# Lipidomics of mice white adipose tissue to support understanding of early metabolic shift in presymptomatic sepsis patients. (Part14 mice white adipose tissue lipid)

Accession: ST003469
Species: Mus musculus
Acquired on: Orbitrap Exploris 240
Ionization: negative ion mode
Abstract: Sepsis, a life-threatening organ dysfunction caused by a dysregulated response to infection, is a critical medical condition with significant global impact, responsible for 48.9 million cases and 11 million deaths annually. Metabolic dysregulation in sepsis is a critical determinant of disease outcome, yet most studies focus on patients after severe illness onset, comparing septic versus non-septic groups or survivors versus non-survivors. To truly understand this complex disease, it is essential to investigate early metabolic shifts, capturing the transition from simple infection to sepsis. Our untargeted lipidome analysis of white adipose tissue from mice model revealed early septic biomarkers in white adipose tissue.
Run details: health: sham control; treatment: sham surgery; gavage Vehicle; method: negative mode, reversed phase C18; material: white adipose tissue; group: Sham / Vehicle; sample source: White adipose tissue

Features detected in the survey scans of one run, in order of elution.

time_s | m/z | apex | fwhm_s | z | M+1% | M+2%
844 | 1114.227 | 2.5e5 | 5 | - | - | -
844 | 1037.233 | 2.4e5 | 4 | 1 | 88 | -
844 | 875.687 | 2.4e5 | 4 | 1 | 45 | -
844 | 803.105 | 1.8e5 | 4 | 1 | 54 | 55
844 | 1338.069 | 1.4e5 | 5 | - | - | -
844 | 790.145 | 6.0e5 | 4 | 1 | 70 | 34
844 | 637.589 | 3.6e5 | 5 | 1 | 41 | -
845 | 789.144 | 7.4e5 | 4 | - | - | -
845 | 1205.262 | 5.1e5 | 3 | 1 | 110 | -
845 | 654.579 | 1.6e5 | 3 | 1 | 47 | -
845 | 627.560 | 1.2e5 | 4 | - | - | -
846 | 239.949 | 1.3e5 | 13 | - | - | -
846 | 215.868 | 1.8e5 | 11 | - | - | -
846 | 1483.144 | 1.4e5 | 6 | 1 | 51 | 42
846 | 502.137 | 1.3e5 | 10 | - | - | -
846 | 439.888 | 1.3e5 | 13 | - | - | -
847 | 720.371 | 3.1e5 | 4 | 1 | 31 | -
847 | 261.892 | 1.9e5 | 11 | - | - | -
847 | 229.921 | 1.4e5 | 11 | - | - | -
848 | 1151.193 | 4.3e5 | 5 | 1 | 101 | -
848 | 1270.070 | 2.7e5 | 4 | 1 | 76 | 72
848 | 1268.073 | 1.8e5 | 4 | 1 | 105 | -
848 | 1206.099 | 4.4e5 | 5 | 1 | 79 | 61
848 | 1204.099 | 3.5e5 | 5 | 1 | 96 | -
848 | 1180.204 | 2.4e5 | 4 | - | - | -
848 | 205.840 | 2.2e5 | 11 | - | - | -
848 | 1186.180 | 1.9e5 | 4 | 1 | 78 | 59
848 | 1185.180 | 1.6e5 | 4 | - | - | -
849 | 1119.209 | 1.2e6 | 6 | 1 | 53 | 23
849 | 1150.138 | 7.4e5 | 3 | 1 | 57 | 40
849 | 1153.192 | 6.5e5 | 6 | 1 | 78 | 63
849 | 1229.204 | 6.2e5 | 5 | 1 | 107 | 106
849 | 1148.142 | 5.2e5 | 4 | 1 | 91 | -
849 | 1214.128 | 3.6e5 | 5 | 1 | 101 | -
849 | 1140.108 | 2.5e5 | 3 | 1 | 92 | 71
849 | 1139.241 | 2.4e5 | 3 | 1 | 92 | 102
849 | 1138.108 | 1.8e5 | 3 | 1 | 92 | -
849 | 1225.220 | 1.2e5 | 5 | 1 | 78 | -
849 | 1423.176 | 2.6e5 | 7 | - | - | -
850 | 1320.257 | 3.1e5 | 3 | 1 | 92 | -
850 | 756.591 | 2.1e5 | 7 | 1 | 44 | -
850 | 1371.166 | 1.9e5 | 13 | 1 | 107 | -
850 | 221.842 | 1.7e5 | 12 | - | - | -
850 | 263.889 | 1.3e5 | 11 | - | - | -
851 | 1243.238 | 4.3e5 | 3 | 1 | 74 | 51
851 | 207.837 | 2.5e5 | 11 | - | - | -
851 | 1241.236 | 2.4e5 | 3 | 1 | 118 | -
851 | 842.672 | 1.9e5 | 3 | 1 | 56 | -
851 | 847.690 | 1.7e5 | 4 | 1 | 48 | -
851 | 1259.176 | 1.7e5 | 2 | 1 | 85 | 64
851 | 225.897 | 1.5e5 | 12 | - | - | -
851 | 1271.256 | 1.3e5 | 3 | - | - | -
851 | 521.082 | 3.1e5 | 8 | 1 | 44 | -
851 | 1345.162 | 1.5e5 | 7 | 1 | 75 | 74
852 | 1416.225 | 5.3e5 | 6 | 1 | 50 | -
852 | 1147.094 | 2.9e5 | 4 | - | - | -
852 | 1438.160 | 2.0e5 | 4 | 1 | 100 | -
852 | 1143.203 | 1.3e5 | 5 | 1 | 98 | -
853 | 1265.228 | 5.3e5 | 10 | - | - | -
853 | 1055.245 | 3.1e5 | 4 | - | - | -
853 | 1101.188 | 3.0e5 | 5 | 1 | 53 | -
853 | 1346.317 | 2.8e5 | 3 | - | - | -
853 | 1335.303 | 2.7e5 | 4 | 1 | 85 | -
853 | 875.145 | 2.7e5 | 5 | - | - | -
853 | 1145.096 | 2.4e5 | 7 | 1 | 89 | -
853 | 582.880 | 1.7e5 | 22 | - | - | -
853 | 1447.209 | 1.5e5 | 4 | 1 | 108 | -
853 | 1025.250 | 7.8e5 | 3 | 1 | 73 | 92
853 | 1347.323 | 7.5e5 | 4 | 1 | 105 | -
853 | 241.057 | 7.2e5 | 3 | - | - | -
853 | 203.087 | 6.8e5 | 4 | - | - | -
853 | 1355.190 | 6.3e5 | 13 | - | - | -
853 | 1190.235 | 5.6e5 | 4 | 1 | 107 | 59
853 | 298.047 | 5.0e5 | 3 | - | - | -
853 | 1099.272 | 5.0e5 | 3 | 1 | 73 | 91
853 | 1322.536 | 4.1e5 | 3 | - | - | -
853 | 1056.245 | 3.4e5 | 4 | - | - | -
853 | 299.044 | 3.2e5 | 3 | - | - | -
853 | 1296.222 | 2.9e5 | 8 | 1 | 79 | -
853 | 790.145 | 2.6e5 | 4 | 1 | 75 | -
853 | 951.234 | 2.5e5 | 3 | 1 | 81 | 90
853 | 789.144 | 2.3e5 | 5 | - | - | -
853 | 729.177 | 2.3e5 | 3 | 1 | 40 | -
853 | 609.558 | 1.8e5 | 24 | 1 | 53 | -
853 | 1011.201 | 1.7e5 | 6 | - | - | -
853 | 803.196 | 1.5e5 | 5 | 1 | 75 | -
853 | 1355.293 | 1.5e5 | 3 | 1 | 121 | -
853 | 1334.304 | 1.5e5 | 5 | - | - | -
853 | 1180.175 | 1.4e5 | 8 | - | - | -
854 | 678.604 | 5.5e5 | 5 | 1 | 61 | -
854 | 461.116 | 3.4e5 | 7 | - | - | -
854 | 445.084 | 2.5e5 | 5 | - | - | -
854 | 1435.313 | 2.5e5 | 5 | 1 | 81 | 52
854 | 1130.266 | 2.4e5 | 5 | - | - | -
854 | 1429.116 | 2.3e5 | 12 | - | - | -
854 | 1418.226 | 2.3e5 | 5 | 1 | 51 | -
854 | 201.071 | 1.8e5 | 4 | - | - | -
854 | 944.664 | 1.7e5 | 5 | - | - | -
854 | 203.074 | 1.6e5 | 7 | - | - | -
854 | 671.099 | 1.6e5 | 5 | - | - | -
